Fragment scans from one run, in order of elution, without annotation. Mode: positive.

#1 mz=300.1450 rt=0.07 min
below 5% at m/z 156.9616,195.1321,252.2961,270.1760,276.0814,241.2475,196.0659,179.9320,191.2372,175.0413,230.1725,281.0402,202.1994.
5-20% at m/z 213.0791,212.2669,200.1125,219.9635,218.1867,243.1023,139.0155,258.1490,247.2525,144.8580,197.1421,214.9532.
20-50% at m/z 264.0435.
above 50% of base peak at m/z 282.1437,283.2003.

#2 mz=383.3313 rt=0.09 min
below 5% at m/z 157.2041,175.1820,296.7463,229.2085,205.2606,239.1974,281.9751,320.2796,245.3057,341.1214,151.1896,299.0663,257.2929,192.1906,123.0405.
5-20% at m/z 300.9962,298.2210,285.3229,323.1787,327.1982,137.1595,326.3716,339.0840,351.2659,271.1817,251.2440,289.2831,375.1882,286.0132,366.1703,187.1207,312.3322,342.0664,171.2225.
20-50% at m/z 325.2555.
above 50% of base peak at m/z 365.2656.

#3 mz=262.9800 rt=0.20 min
below 5% at m/z 149.1240,221.9058,137.0258,227.1830,246.0430,175.1237,178.0844,162.9331,123.1333,204.1970.
5-20% at m/z 203.1360,180.8941,205.1021,190.8648,147.1194.
20-50% at m/z 245.2142,105.0287.
above 50% of base peak at m/z 132.1225.

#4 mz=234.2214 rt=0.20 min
below 5% at m/z 164.1441.
20-50% at m/z 128.9535.
above 50% of base peak at m/z 234.2216.

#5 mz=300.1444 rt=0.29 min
below 5% at m/z 151.0489,194.2427,243.0803,272.1732,256.2459,191.1285,125.1645,240.2247,93.1115,218.2436,254.2560.
5-20% at m/z 145.0822,264.2967,242.0935,159.0492,216.1717,212.0774,246.1461,241.0010,184.1701,139.0305,186.1944,225.1274,80.9953.
20-50% at m/z 161.0629,214.9508,226.2177.
above 50% of base peak at m/z 283.1281,282.2390.

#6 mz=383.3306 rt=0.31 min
below 5% at m/z 285.2483,267.0568,356.9986,348.4236,209.0821,175.1646,296.3204,273.2522,278.1863,107.0308,235.0480,239.0060,164.1974,360.1248,297.0522.
5-20% at m/z 325.2974,355.2904,366.3449,301.0206,213.1938,299.0471,298.0325,159.0393,303.1208,157.1682,356.0530,302.0779,257.1820,243.2648,128.9612,229.2659,326.3446,168.8949.
20-50% at m/z 323.0991,247.2804.
above 50% of base peak at m/z 365.3325.

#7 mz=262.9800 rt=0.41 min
below 5% at m/z 220.1720,204.9321,234.2334,180.9207,132.9769,217.1770,246.0204,177.1803,201.1465,84.0307.
5-20% at m/z 220.9776,128.9750,190.9544,165.0937,137.1155,143.0360,221.8262.
20-50% at m/z 245.2295,104.9781.
above 50% of base peak at m/z 132.0692.

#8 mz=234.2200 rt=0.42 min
5-20% at m/z 128.9534.
above 50% of base peak at m/z 234.2215.

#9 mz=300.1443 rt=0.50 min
below 5% at m/z 177.8214,284.8489,273.1472,155.2044,275.8183,171.1958,265.1031.
5-20% at m/z 258.0597,210.0044,238.2179,239.0467,216.0409,197.1594,277.0662,240.9085,229.0516,206.1196,242.0164,172.1721,254.3037,246.2111,182.0086,149.0522,116.0504,115.1022.
20-50% at m/z 214.9318,264.0746.
above 50% of base peak at m/z 283.2348,282.2654.

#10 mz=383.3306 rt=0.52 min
below 5% at m/z 366.2731,356.1729,151.1871,220.9550,297.8507,291.2657,357.1270,134.9008,189.1276,145.1501,321.0714,347.1631,183.1918,351.0533,297.1722,207.2565,255.1819,358.0766.
5-20% at m/z 285.1024,299.0536,157.1333,323.7614,301.0023,253.2285,339.1768,229.1661,259.2322,325.1862,197.1587,271.1137,306.2583,301.9287,317.2491,225.1277.
20-50% at m/z 322.8568.
above 50% of base peak at m/z 365.2585.

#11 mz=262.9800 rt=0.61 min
below 5% at m/z 164.9595,181.1322,240.1741,192.1107,186.1874.
5-20% at m/z 129.0371,105.0806,146.1871,204.9766,133.1277,191.2050.
above 50% of base peak at m/z 132.1075,245.2672.

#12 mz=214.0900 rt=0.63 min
5-20% at m/z 173.0661,122.0836,126.1087,158.1670,155.0246,142.0136,114.0953,179.1729.
20-50% at m/z 172.1605,197.1323.
above 50% of base peak at m/z 196.1418.

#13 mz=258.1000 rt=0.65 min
below 5% at m/z 186.1834,184.0656,176.1397,233.1694,175.1808.
5-20% at m/z 230.2553,173.1483,222.2286,200.0575.
20-50% at m/z 216.9213,241.1947.
above 50% of base peak at m/z 240.1900.

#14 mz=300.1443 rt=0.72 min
below 5% at m/z 255.7724,168.1996,214.9438,257.8654,272.0119,214.1748,200.8461,254.2777,234.2022.
5-20% at m/z 264.1038,257.2111,212.1275,258.9748,223.8741,240.9785,203.2502,242.0291,139.9205,232.2020,199.1521,198.1496,121.8889.
20-50% at m/z 283.3148.
above 50% of base peak at m/z 282.1672.

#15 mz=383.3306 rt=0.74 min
below 5% at m/z 229.0439,249.1427,152.1190,327.0848,269.0931,91.0857,347.3745,145.1519,136.8992,211.0598,313.2837,200.2503,197.2307,257.1818,211.7677,337.3853.
5-20% at m/z 366.1909,225.2264,323.0890,298.9072,253.1439,295.1038,297.9054,301.0127,325.3948,239.1409,209.2528,357.0381,302.0144,163.1251,311.0022,371.8824,339.3852,191.2153,309.0326.
above 50% of base peak at m/z 365.2812.

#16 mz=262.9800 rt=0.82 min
below 5% at m/z 128.9502,145.9969,133.0380,221.2109,152.1400,151.1325.
5-20% at m/z 105.0593,181.0034,217.2709,205.2145,109.0729,149.1943,165.0966.
above 50% of base peak at m/z 132.1205.

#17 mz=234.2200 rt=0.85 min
20-50% at m/z 128.9535.
above 50% of base peak at m/z 234.2216.

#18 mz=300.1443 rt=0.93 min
below 5% at m/z 272.1805,241.1139,72.0536,212.2022,122.9563,221.2663.
5-20% at m/z 258.8819,242.0355,226.1884,254.3070,265.1463,256.1882,284.2966,164.7943,210.1055,244.1294.
20-50% at m/z 240.1754,264.3156.
above 50% of base peak at m/z 283.2966,282.2961.

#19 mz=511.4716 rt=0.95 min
below 5% at m/z 437.0218,354.9817,295.0960,449.1170,466.2036,323.1950,445.1952,424.3265,486.0429,353.2381,438.0791,502.2501.
5-20% at m/z 452.0821,128.9867,467.0882,371.2648,423.0367,484.9669,425.8968,448.1807,369.0334,469.1485,346.9046,232.9878,382.8772,297.1753,131.0721.
20-50% at m/z 493.1472,450.9865,429.0834,453.0408,426.9868,494.2737.
above 50% of base peak at m/z 311.2162,329.2453,502.9894.

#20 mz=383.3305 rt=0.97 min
below 5% at m/z 107.0548,301.9443,278.0182,193.1864,211.1637,187.1814,295.0470,299.1067,201.1708,305.2993,339.9689,245.1820,253.2551,293.0932,197.1400,225.1886,255.0842,212.2689,189.1535,205.1477,179.1735,207.2523,336.7124,322.0299,171.2042.
5-20% at m/z 247.2613,322.8370,325.1869,347.3764,239.1955,285.0272,324.1595,271.2429,366.2936,301.0233.
above 50% of base peak at m/z 365.2696.

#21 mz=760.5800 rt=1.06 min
below 5% at m/z 743.2043,447.0170,281.9927,326.3828,672.9489,664.7758,751.3781,662.6014,593.0410,730.7859,523.1411,505.1000,343.6943,657.1155,599.4453,345.2678,430.0511,692.3774,730.0390,683.3770,442.0261,186.1680,591.0399,609.3475.
5-20% at m/z 702.3997,701.1153,675.8736,679.0292,716.1802,678.0560,742.5302,674.8779,185.0110,524.0601,498.2382.
above 50% of base peak at m/z 184.0339.

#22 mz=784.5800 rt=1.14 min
5-20% at m/z 457.2821,702.1326,685.1990,727.7635,740.0441,684.0582,481.1396,700.6677,655.4338,288.2570,734.9377,567.5322,680.0862,696.9598,544.4655,564.1213,641.1175,467.3517,715.6935,708.1397,722.8870,717.1413,465.1938.
20-50% at m/z 184.1309,766.0460,699.8676,724.2192,672.2150,726.7733,722.0830,698.9127,671.2546,618.3049.
above 50% of base peak at m/z 767.2521,703.0070,725.1118.

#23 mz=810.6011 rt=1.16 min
5-20% at m/z 697.5826,604.8643,743.3835,424.3414,679.5390,377.2043,495.1204,627.2952,735.3857,273.1689,463.2424,710.3741,784.9355,720.3228,689.1088,802.6566,641.3948,599.8750.
20-50% at m/z 780.8666,725.1945,578.2698,750.7960,537.5928,779.2263,793.3471,753.3972,662.8298,789.1974,770.1472,702.4962,244.1972.
above 50% of base peak at m/z 729.0889,728.0212,751.7607,184.0189,767.1689.

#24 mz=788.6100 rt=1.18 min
5-20% at m/z 712.3696,708.5687,184.1785,674.4497,752.9355,645.5494,556.3163,666.9572,577.8350,690.0463,780.2439,725.7477,684.7741,521.7582,647.0151,656.1082,701.0383,272.1129,718.2728.
20-50% at m/z 744.9695,702.9476,771.4990,727.2512,615.1658,759.5142,657.8738,770.4056,744.3159,668.4895,498.8431,691.1828.
above 50% of base peak at m/z 704.0491,706.8203,729.5057,728.6722,730.9245.

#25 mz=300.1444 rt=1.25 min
below 5% at m/z 213.1761,202.2583,147.1725,126.1222,279.1144,275.0175,200.2117,242.2910.
5-20% at m/z 241.0648,254.2976,168.1586,226.2554,255.2302,258.8949,183.2276,272.1874,256.0954,211.0197,268.2116,188.0848,209.2387.
20-50% at m/z 265.1834.
above 50% of base peak at m/z 282.3455,283.2666.

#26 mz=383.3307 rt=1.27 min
below 5% at m/z 326.0837,197.1141,348.1974,337.6956,268.9553,351.1589,321.1913,302.0649,227.2504,237.1256,189.0702,356.7593,297.2167,109.1009.
5-20% at m/z 300.9405,324.6562,322.7656,366.3331,325.3960,213.1566,273.0282,175.1391,271.3023,339.1068,243.2009,239.1594,253.1321,163.0476,205.2376,355.2387,107.1251,285.2894,191.1591,347.0620.
20-50% at m/z 247.3119.
above 50% of base peak at m/z 365.2952.

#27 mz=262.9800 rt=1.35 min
below 5% at m/z 219.0888,184.1423,175.1395,149.1142,203.0236,173.0079,113.0418,128.9945.
5-20% at m/z 164.9029,146.1340,217.1143,179.0976,180.8918,135.0803,193.2316,233.2815.
20-50% at m/z 105.0308,245.2425.
above 50% of base peak at m/z 132.1607.

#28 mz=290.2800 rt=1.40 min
below 5% at m/z 203.1698,170.0418,108.0111,233.0403,185.0844,220.9889,250.0205,139.0469,181.2352,247.0009,230.9505,145.1219,244.1316,229.2257,112.9806.
5-20% at m/z 169.0819,204.9849,272.2906,184.0894,249.0660,266.7957,206.1776,227.0809,114.0901,255.1363,262.2348,128.9554.
above 50% of base peak at m/z 273.0908.

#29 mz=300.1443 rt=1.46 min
below 5% at m/z 205.2578.
5-20% at m/z 257.1974,199.1017,202.9488,168.2105,145.1089,283.8769,265.2671,255.2823,262.8492,258.1883,222.2108,256.2061.
20-50% at m/z 242.2031,241.0765,187.1387.
above 50% of base peak at m/z 283.2302.

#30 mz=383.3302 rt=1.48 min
below 5% at m/z 233.1465,268.2836,347.2503,269.1559,149.1497,285.1472,345.1711,169.1726,252.1256,316.2866,341.2997,181.1035.
5-20% at m/z 301.1085,298.1070,356.9860,339.0752,287.0227,245.2438,263.2770,238.9422,253.1643,159.0889,145.1279,323.9670,121.1572,319.3952,185.1378,156.9952,327.3343,131.0168,364.2631,305.0869.
20-50% at m/z 366.4510,322.9311,325.2452.
above 50% of base peak at m/z 365.3397.

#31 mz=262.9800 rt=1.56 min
below 5% at m/z 204.0672,108.1390,95.1113,147.0868,236.0569,151.0864.
5-20% at m/z 221.0609,181.0304,175.0941,165.0010,128.9656.
20-50% at m/z 104.9952,245.1689.
above 50% of base peak at m/z 132.0408.

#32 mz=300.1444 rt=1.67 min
below 5% at m/z 240.0020,218.8702,112.0027,169.0925.
5-20% at m/z 198.9966,198.1863,256.2963,181.8524,255.1915,268.2739,202.1780,172.2214,218.0714.
20-50% at m/z 241.0629,210.2627,215.0848.
above 50% of base peak at m/z 282.2883,283.2668.

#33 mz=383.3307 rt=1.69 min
below 5% at m/z 253.2702,363.0443,281.1634,173.1039,121.0128,157.1126,123.0521,158.0478,286.1768.
5-20% at m/z 366.3195,325.2430,107.1280,301.0895,327.2396,324.1164,254.2757,227.1388,271.3264,341.4158,303.2583,322.1807,239.2657,347.0359,355.2965,339.0627,295.2145,298.2910,145.1113,301.8256,129.0750,230.2762,357.0631,326.1591,132.1390.
20-50% at m/z 322.9787.
above 50% of base peak at m/z 365.3136.

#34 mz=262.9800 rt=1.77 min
below 5% at m/z 246.2253,129.0775,139.1563,206.0586,199.1744.
5-20% at m/z 202.9389,181.0303,205.1729,165.0509,217.1792,189.0013,221.0349,186.0856,121.0443.
20-50% at m/z 105.0718.
above 50% of base peak at m/z 132.1381,245.2323.

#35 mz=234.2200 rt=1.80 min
20-50% at m/z 128.9534.
above 50% of base peak at m/z 234.2216.

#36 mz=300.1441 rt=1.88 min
below 5% at m/z 254.2562,154.1914,240.2372,160.9727,98.0679.
5-20% at m/z 264.1958,214.7534,258.0260,81.0840,223.0146,281.3425,237.1758.
above 50% of base peak at m/z 283.1975,282.2931.

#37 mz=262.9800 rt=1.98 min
below 5% at m/z 72.0423,220.0799,191.1349,166.1803,147.0757,148.8583,177.0843,199.2223,163.1936,227.2798.
5-20% at m/z 203.2274,205.1150,204.1777,189.2049,165.0184,128.9014,161.1239.
20-50% at m/z 105.0353.
above 50% of base peak at m/z 132.1176,245.2968.

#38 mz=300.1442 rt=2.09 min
below 5% at m/z 240.2277,82.0829,138.8294,172.1790,199.1990,272.0750,284.1571.
5-20% at m/z 218.2395,228.1497,186.8292,195.1015,215.9604,178.9320,265.0916,269.1621,111.1357,226.1854.
20-50% at m/z 258.2649,256.0828.
above 50% of base peak at m/z 282.3515,283.2970.

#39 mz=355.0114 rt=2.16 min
below 5% at m/z 323.2754,243.1537,255.2243,296.1014,203.1237.
5-20% at m/z 311.1283,281.3360,247.2328,310.1291,338.0898,229.1998,294.1932,221.1595,239.0689,267.0514,319.2520.
20-50% at m/z 293.0518.
above 50% of base peak at m/z 337.1799,309.0461,295.0410.

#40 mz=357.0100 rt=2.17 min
below 5% at m/z 267.0128,252.9974,295.0090,338.9977,313.0181,143.0814,295.9939,310.0087,160.0606,240.9976,248.0950,229.0822.
5-20% at m/z 296.9872,311.0031,247.0926.
above 50% of base peak at m/z 357.0086.

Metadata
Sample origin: Homo sapiens
Instrument: LTQ Velos ETD
Material: blood plasma
Method: LC-MS/MS lipidomics positive mode
Clinical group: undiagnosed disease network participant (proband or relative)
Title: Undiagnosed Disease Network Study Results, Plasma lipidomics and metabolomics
